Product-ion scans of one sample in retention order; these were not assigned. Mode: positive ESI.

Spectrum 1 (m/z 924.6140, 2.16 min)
{133.089, 17};
{151.094, 11};
{177.113, 14};
{195.123, 350};
{377.325, 533};
{394.353, 999};
{510.350, 18};
{510.362, 25};
{531.246, 12};
{531.273, 34};
{796.473, 24};
{864.596, 21};
{864.657, 11};
{924.622, 109}

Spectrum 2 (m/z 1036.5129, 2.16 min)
{119.086, 44};
{133.064, 14};
{263.127, 20};
{307.118, 18};
{397.200, 58};
{411.179, 32};
{489.218, 10};
{506.358, 34};
{531.273, 999};
{547.264, 13};
{548.299, 471};
{1036.501, 359}

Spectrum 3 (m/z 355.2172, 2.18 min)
{98.977, 16};
{294.255, 16};
{295.194, 999};
{296.199, 20};
{313.205, 256};
{355.216, 102}

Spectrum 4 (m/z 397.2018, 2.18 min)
{117.067, 11};
{119.087, 433};
{133.063, 35};
{133.103, 23};
{135.082, 117};
{157.097, 13};
{231.077, 61};
{263.135, 65};
{279.218, 51};
{295.175, 52};
{295.197, 257};
{296.198, 999};
{313.203, 98};
{314.206, 286};
{356.182, 57};
{356.219, 105};
{356.230, 57};
{397.200, 745}

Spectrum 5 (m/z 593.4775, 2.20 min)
{277.218, 19};
{279.232, 24};
{280.232, 20};
{295.195, 85};
{296.195, 70};
{313.208, 22};
{314.201, 17};
{337.173, 16};
{339.254, 21};
{340.255, 15};
{447.359, 14};
{455.134, 17};
{511.191, 41};
{511.213, 19};
{522.455, 16};
{533.340, 15};
{539.448, 17};
{540.446, 17};
{551.426, 36};
{552.438, 143};
{557.442, 30};
{557.463, 16};
{558.421, 14};
{558.457, 141};
{575.464, 71};
{576.462, 117};
{576.485, 41};
{593.471, 999}

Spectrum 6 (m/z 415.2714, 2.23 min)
{119.085, 17};
{295.194, 999};
{296.196, 15};
{296.207, 16};
{313.206, 216};
{355.217, 230};
{373.231, 40}

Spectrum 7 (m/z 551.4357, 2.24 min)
{119.085, 172};
{120.088, 125};
{121.094, 26};
{122.088, 11};
{133.063, 49};
{135.084, 22};
{236.146, 15};
{237.165, 68};
{238.166, 19};
{254.158, 12};
{265.123, 12};
{266.121, 57};
{280.126, 17};
{295.196, 999};
{309.153, 13};
{310.138, 44};
{313.207, 235};
{331.221, 14};
{399.201, 30};
{399.213, 20};
{400.222, 27};
{413.194, 36};
{414.201, 46};
{516.417, 17};
{531.272, 17};
{533.457, 17};
{534.284, 740};
{551.439, 659}

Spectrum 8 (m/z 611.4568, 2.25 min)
{184.073, 38};
{277.223, 26};
{279.236, 74};
{280.236, 56};
{294.279, 22};
{295.196, 999};
{295.232, 11};
{296.200, 12};
{313.208, 258};
{314.243, 15};
{331.224, 18};
{354.231, 11};
{355.222, 118};
{373.231, 15};
{404.358, 34};
{522.425, 20};
{524.359, 18};
{524.383, 60};
{551.435, 899};
{558.462, 106};
{569.414, 26};
{569.451, 84};
{576.372, 14};
{576.469, 263};
{594.451, 30};
{594.486, 187};
{611.450, 283}

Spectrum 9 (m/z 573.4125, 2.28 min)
{159.114, 16};
{184.073, 34};
{256.952, 10};
{256.968, 38};
{293.222, 39};
{295.175, 17};
{317.180, 158};
{453.186, 999};
{454.189, 83};
{457.150, 14};
{471.192, 295};
{471.217, 26};
{513.170, 22};
{513.196, 119};
{513.220, 21};
{513.251, 22};
{513.305, 27};
{513.328, 90};
{532.148, 45};
{532.172, 45};
{532.199, 30};
{537.423, 88};
{555.430, 181};
{556.442, 23};
{571.584, 39};
{573.419, 661}

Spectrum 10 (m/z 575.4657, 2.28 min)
{119.092, 19};
{184.070, 44};
{214.956, 15};
{277.241, 27};
{279.228, 52};
{295.249, 57};
{319.198, 72};
{323.283, 76};
{331.260, 14};
{337.212, 18};
{403.352, 78};
{411.159, 25};
{411.174, 89};
{429.188, 44};
{453.188, 146};
{454.169, 16};
{455.166, 33};
{455.191, 58};
{471.221, 16};
{497.306, 22};
{515.155, 22};
{515.188, 17};
{515.339, 73};
{531.288, 19};
{543.373, 17};
{543.399, 17};
{557.449, 329};
{575.471, 999}

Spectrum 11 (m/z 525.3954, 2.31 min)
{86.097, 17};
{125.000, 38};
{184.073, 999};
{185.076, 262};
{507.363, 77}

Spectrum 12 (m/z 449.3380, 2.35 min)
{59.062, 999};
{125.096, 48};
{155.100, 54};
{203.089, 62};
{329.187, 78};
{329.204, 39};
{345.226, 161};
{389.261, 171};
{391.364, 43};
{403.344, 87};
{403.368, 43};
{432.360, 90}

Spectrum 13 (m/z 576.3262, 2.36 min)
{88.113, 112};
{104.107, 9};
{119.084, 180};
{133.068, 29};
{133.087, 14};
{184.072, 24};
{235.149, 9};
{263.125, 59};
{277.226, 35};
{324.274, 9};
{397.190, 18};
{397.215, 18};
{411.181, 18};
{412.179, 12};
{450.950, 25};
{462.359, 13};
{516.351, 67};
{520.334, 7};
{522.438, 41};
{531.233, 34};
{531.277, 207};
{558.451, 26};
{558.470, 49};
{559.269, 56};
{576.323, 999}

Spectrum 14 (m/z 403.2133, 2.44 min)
{321.214, 261};
{343.190, 44};
{343.214, 22};
{343.232, 66};
{345.214, 22};
{403.212, 999}

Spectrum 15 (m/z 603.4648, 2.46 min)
{321.210, 999};
{339.221, 224};
{603.465, 871}

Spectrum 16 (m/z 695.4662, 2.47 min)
{59.063, 91};
{104.106, 82};
{184.073, 13};
{203.011, 29};
{262.083, 35};
{321.211, 11};
{384.189, 11};
{412.203, 20};
{413.267, 115};
{421.195, 13};
{506.284, 20};
{524.366, 19};
{546.350, 32};
{554.337, 999};
{554.829, 37};
{562.308, 11};
{562.325, 28};
{580.534, 77};
{605.199, 83};
{635.194, 18};
{635.398, 15};
{635.450, 71};
{661.229, 21};
{664.266, 33};
{695.463, 310}

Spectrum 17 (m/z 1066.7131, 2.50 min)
{524.371, 27};
{538.375, 6};
{543.347, 8};
{546.350, 100};
{548.357, 9};
{675.259, 6};
{676.264, 13};
{805.027, 19};
{805.525, 8};
{982.602, 7};
{1006.645, 8};
{1006.680, 5};
{1063.276, 12};
{1066.701, 999}

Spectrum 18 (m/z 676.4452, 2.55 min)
{184.072, 288};
{525.179, 26};
{535.359, 19};
{546.358, 10};
{557.166, 38};
{581.239, 33};
{616.175, 661};
{616.419, 18};
{637.294, 16};
{676.453, 999}

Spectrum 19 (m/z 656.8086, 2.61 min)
{337.023, 33};
{338.026, 19};
{339.028, 22};
{393.084, 20};
{394.087, 20};
{395.091, 23};
{470.126, 12};
{471.121, 13};
{525.182, 42};
{526.180, 54};
{527.185, 99};
{528.186, 10};
{581.242, 152};
{582.246, 92};
{583.247, 428};
{584.242, 21};
{637.304, 466};
{638.312, 32};
{639.309, 999};
{640.309, 57};
{648.292, 18};
{654.334, 55};
{656.810, 131}

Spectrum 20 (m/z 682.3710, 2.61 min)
{104.109, 6};
{393.089, 6};
{525.179, 27};
{562.318, 9};
{562.330, 13};
{563.254, 7};
{581.231, 63};
{581.251, 33};
{581.273, 5};
{622.337, 237};
{637.305, 154};
{652.304, 8};
{682.361, 999}

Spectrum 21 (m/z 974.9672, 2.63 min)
{525.180, 22};
{581.241, 152};
{582.243, 25};
{583.246, 14};
{637.302, 999};
{638.307, 139};
{639.309, 91};
{640.311, 50};
{641.309, 19};
{654.329, 160};
{655.333, 29};
{656.336, 29};
{656.814, 12};
{657.334, 13};
{659.285, 696};
{660.287, 35};
{966.431, 19};
{966.456, 27};
{974.958, 809}

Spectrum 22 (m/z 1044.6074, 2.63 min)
{149.022, 13};
{195.122, 27};
{391.282, 65};
{391.340, 60};
{408.367, 113};
{525.182, 12};
{581.240, 96};
{637.304, 999};
{654.328, 414};
{1044.609, 187}

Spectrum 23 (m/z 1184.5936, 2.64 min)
{119.085, 32};
{133.065, 11};
{263.128, 15};
{307.118, 20};
{397.199, 58};
{411.181, 32};
{531.273, 999};
{546.352, 58};
{547.354, 74};
{548.298, 107};
{548.355, 31};
{637.303, 85};
{654.328, 32};
{1184.601, 493}

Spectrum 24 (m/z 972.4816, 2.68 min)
{525.180, 17};
{581.242, 131};
{637.304, 999};
{638.307, 43};
{654.331, 288};
{972.484, 267}

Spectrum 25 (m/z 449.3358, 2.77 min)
{59.063, 999};
{59.090, 18};
{95.084, 15};
{449.341, 721}

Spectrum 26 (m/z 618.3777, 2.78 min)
{88.079, 12};
{88.113, 524};
{119.087, 15};
{133.068, 7};
{219.181, 7};
{263.128, 11};
{320.235, 6};
{337.233, 35};
{338.241, 21};
{339.255, 20};
{340.244, 12};
{397.199, 14};
{531.278, 80};
{616.529, 8};
{618.375, 999}

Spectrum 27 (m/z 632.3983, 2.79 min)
{59.063, 10};
{60.086, 27};
{88.114, 8};
{102.128, 723};
{223.114, 13};
{533.262, 10};
{533.276, 40};
{533.302, 20};
{588.247, 42};
{597.462, 11};
{632.393, 999}

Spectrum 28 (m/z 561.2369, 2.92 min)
{376.104, 6};
{501.113, 19};
{502.287, 6};
{502.301, 28};
{505.168, 13};
{543.484, 7};
{561.239, 999}

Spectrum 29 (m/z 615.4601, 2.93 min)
{97.101, 26};
{121.101, 25};
{125.096, 23};
{125.131, 25};
{133.100, 33};
{147.115, 28};
{161.131, 28};
{165.128, 24};
{181.158, 28};
{193.158, 36};
{211.171, 28};
{245.228, 90};
{246.230, 93};
{263.235, 189};
{264.242, 195};
{281.247, 669};
{282.250, 624};
{299.258, 265};
{300.262, 245};
{317.268, 527};
{318.273, 467};
{335.217, 31};
{420.363, 32};
{562.490, 137};
{580.503, 437};
{597.453, 26};
{598.511, 383};
{615.452, 999}

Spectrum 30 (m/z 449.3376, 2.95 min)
{59.062, 999};
{449.339, 944}

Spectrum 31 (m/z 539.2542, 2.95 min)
{86.099, 41};
{104.105, 83};
{105.108, 46};
{107.049, 153};
{131.090, 85};
{141.074, 35};
{159.081, 403};
{175.017, 245};
{184.074, 826};
{185.077, 420};
{231.077, 270};
{253.128, 35};
{404.215, 89};
{462.298, 286};
{479.186, 97};
{479.216, 65};
{483.177, 98};
{483.194, 33};
{504.391, 133};
{521.387, 270};
{522.426, 406};
{537.662, 69};
{539.253, 999}

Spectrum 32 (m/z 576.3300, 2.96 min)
{104.110, 21};
{119.085, 348};
{133.062, 55};
{184.072, 56};
{235.148, 11};
{237.174, 95};
{263.128, 208};
{307.105, 36};
{397.201, 141};
{433.147, 29};
{433.166, 29};
{434.161, 126};
{531.275, 999};
{558.393, 65};
{558.463, 162};
{559.304, 73};
{576.329, 632}

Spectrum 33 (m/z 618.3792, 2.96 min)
{88.075, 11};
{88.112, 571};
{119.085, 29};
{337.232, 47};
{338.239, 53};
{400.183, 11};
{531.246, 13};
{531.267, 45};
{618.376, 999}

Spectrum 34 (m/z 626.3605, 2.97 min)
{88.113, 394};
{165.092, 221};
{166.097, 145};
{167.070, 73};
{167.096, 52};
{279.228, 54};
{431.371, 117};
{431.403, 67};
{432.378, 67};
{432.390, 107};
{432.402, 17};
{433.343, 33};
{433.380, 215};
{433.400, 330};
{539.378, 75};
{609.390, 99};
{609.402, 287};
{626.362, 999}

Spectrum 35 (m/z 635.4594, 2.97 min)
{59.063, 33};
{119.081, 17};
{263.121, 16};
{355.206, 48};
{355.220, 68};
{373.228, 43};
{532.258, 22};
{553.236, 30};
{553.258, 53};
{553.279, 8};
{575.115, 15};
{618.191, 16};
{635.457, 999}

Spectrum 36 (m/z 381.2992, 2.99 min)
{172.945, 128};
{200.968, 58};
{214.950, 12};
{260.958, 145};
{321.207, 80};
{345.316, 15};
{381.296, 999}

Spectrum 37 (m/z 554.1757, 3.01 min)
{73.048, 26};
{207.032, 86};
{223.063, 273};
{225.044, 23};
{265.021, 15};
{266.999, 166};
{281.052, 207};
{285.005, 30};
{297.081, 71};
{341.010, 32};
{355.070, 768};
{371.102, 999};
{419.183, 38};
{420.184, 77};
{429.087, 34};
{445.115, 42};
{503.122, 29};
{519.139, 57};
{537.148, 86};
{554.178, 191}

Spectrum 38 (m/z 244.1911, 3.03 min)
{82.998, 395};
{84.084, 104};
{101.008, 999};
{119.023, 165};
{124.023, 420};
{124.029, 238};
{143.018, 910};
{143.054, 971};
{161.026, 96};
{161.065, 144};
{173.133, 50};
{180.172, 101};
{184.086, 512};
{191.170, 52};
{203.108, 54};
{209.156, 55};
{226.184, 170};
{227.127, 171};
{227.162, 228}

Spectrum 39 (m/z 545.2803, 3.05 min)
{144.944, 28};
{165.028, 47};
{183.041, 203};
{229.001, 335};
{273.180, 16};
{356.298, 24};
{361.098, 12};
{379.108, 152};
{409.198, 13};
{435.172, 999};
{435.243, 13};
{439.215, 13};
{527.394, 44};
{545.277, 404}

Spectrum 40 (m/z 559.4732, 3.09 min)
{119.088, 12};
{151.100, 12};
{168.124, 11};
{299.251, 41};
{307.259, 14};
{344.012, 10};
{357.068, 46};
{358.062, 18};
{359.064, 5};
{360.070, 31};
{373.100, 5};
{374.087, 28};
{439.357, 11};
{463.985, 47};
{476.014, 24};
{499.229, 18};
{499.284, 32};
{500.316, 135};
{503.139, 32};
{541.445, 70};
{541.477, 25};
{542.261, 57};
{542.297, 19};
{559.466, 999}

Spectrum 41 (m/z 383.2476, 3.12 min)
{309.211, 14};
{323.226, 999};
{324.230, 47};
{341.235, 226};
{342.232, 17};
{359.240, 10}

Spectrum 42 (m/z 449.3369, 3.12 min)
{59.063, 999};
{59.091, 16};
{59.994, 10};
{104.992, 59};
{147.024, 33};
{243.013, 42};
{268.002, 44};
{367.280, 702};
{389.252, 382};
{389.268, 229};
{407.260, 162};
{431.358, 42}

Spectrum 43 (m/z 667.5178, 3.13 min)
{309.211, 180};
{323.227, 703};
{327.221, 47};
{341.236, 151};
{359.253, 10};
{382.264, 11};
{383.249, 98};
{401.261, 14};
{607.498, 623};
{625.506, 62};
{650.306, 10};
{667.518, 999}

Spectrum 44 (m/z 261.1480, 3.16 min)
{98.975, 999};
{99.979, 350};
{116.988, 45};
{139.996, 98};
{158.987, 364};
{158.998, 156};
{159.016, 104};
{160.000, 782};
{160.039, 209};
{200.062, 58};
{220.053, 183}

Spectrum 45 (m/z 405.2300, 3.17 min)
{120.966, 18};
{323.223, 432};
{341.238, 30};
{345.216, 15};
{345.227, 45};
{363.217, 31};
{364.247, 15};
{370.253, 31};
{388.178, 48};
{405.230, 999}

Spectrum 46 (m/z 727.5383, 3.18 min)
{309.212, 116};
{323.227, 303};
{327.221, 27};
{341.237, 91};
{383.250, 119};
{401.259, 19};
{443.268, 201};
{607.499, 436};
{625.511, 33};
{667.518, 999};
{668.521, 12};
{685.530, 19};
{727.542, 111}

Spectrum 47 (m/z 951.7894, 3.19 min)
{309.210, 29};
{323.224, 77};
{341.234, 24};
{383.249, 19};
{607.493, 221};
{625.510, 17};
{667.515, 999};
{685.528, 27};
{891.768, 164};
{951.783, 230}

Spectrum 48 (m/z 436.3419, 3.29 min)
{57.071, 52};
{71.090, 15};
{88.110, 16};
{109.099, 9};
{113.129, 9};
{121.026, 38};
{127.148, 104};
{133.084, 30};
{149.022, 665};
{151.022, 11};
{167.029, 168};
{256.967, 46};
{261.143, 182};
{279.154, 92};
{279.169, 29};
{289.983, 59};
{365.312, 50};
{391.280, 440};
{395.285, 17};
{401.295, 17};
{401.340, 145};
{418.378, 53};
{419.304, 71};
{419.371, 53};
{436.337, 999}

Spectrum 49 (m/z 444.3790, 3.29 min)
{59.062, 918};
{100.112, 26};
{149.027, 12};
{153.091, 16};
{185.118, 17};
{209.121, 15};
{309.211, 61};
{310.213, 144};
{315.179, 46};
{323.224, 220};
{323.326, 32};
{324.232, 890};
{325.234, 14};
{341.230, 16};
{341.243, 39};
{342.244, 179};
{383.255, 41};
{384.246, 132};
{384.268, 21};
{409.329, 10};
{427.277, 16};
{427.313, 16};
{444.378, 999}

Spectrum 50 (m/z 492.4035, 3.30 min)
{60.083, 27};
{86.095, 47};
{88.109, 20};
{102.128, 999};
{124.997, 62};
{163.016, 51};
{181.030, 21};
{251.044, 91};
{251.061, 17};
{307.098, 37};
{307.115, 64};
{331.221, 23};
{363.170, 374};
{369.016, 60};
{373.252, 24};
{391.256, 25};
{399.052, 19};
{411.096, 74};
{419.235, 298};
{432.265, 26};
{433.275, 163};
{457.358, 62};
{475.202, 34};
{475.296, 448};
{475.408, 34};
{490.781, 62};
{492.409, 293}

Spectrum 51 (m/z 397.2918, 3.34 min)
{59.061, 29};
{98.978, 15};
{119.082, 25};
{155.032, 135};
{173.044, 200};
{216.943, 6};
{256.961, 49};
{274.978, 6};
{277.110, 26};
{285.167, 144};
{303.170, 20};
{323.145, 21};
{379.354, 26};
{380.305, 22};
{397.297, 999}

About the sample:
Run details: run type: pooled QC; method: positive mode
Data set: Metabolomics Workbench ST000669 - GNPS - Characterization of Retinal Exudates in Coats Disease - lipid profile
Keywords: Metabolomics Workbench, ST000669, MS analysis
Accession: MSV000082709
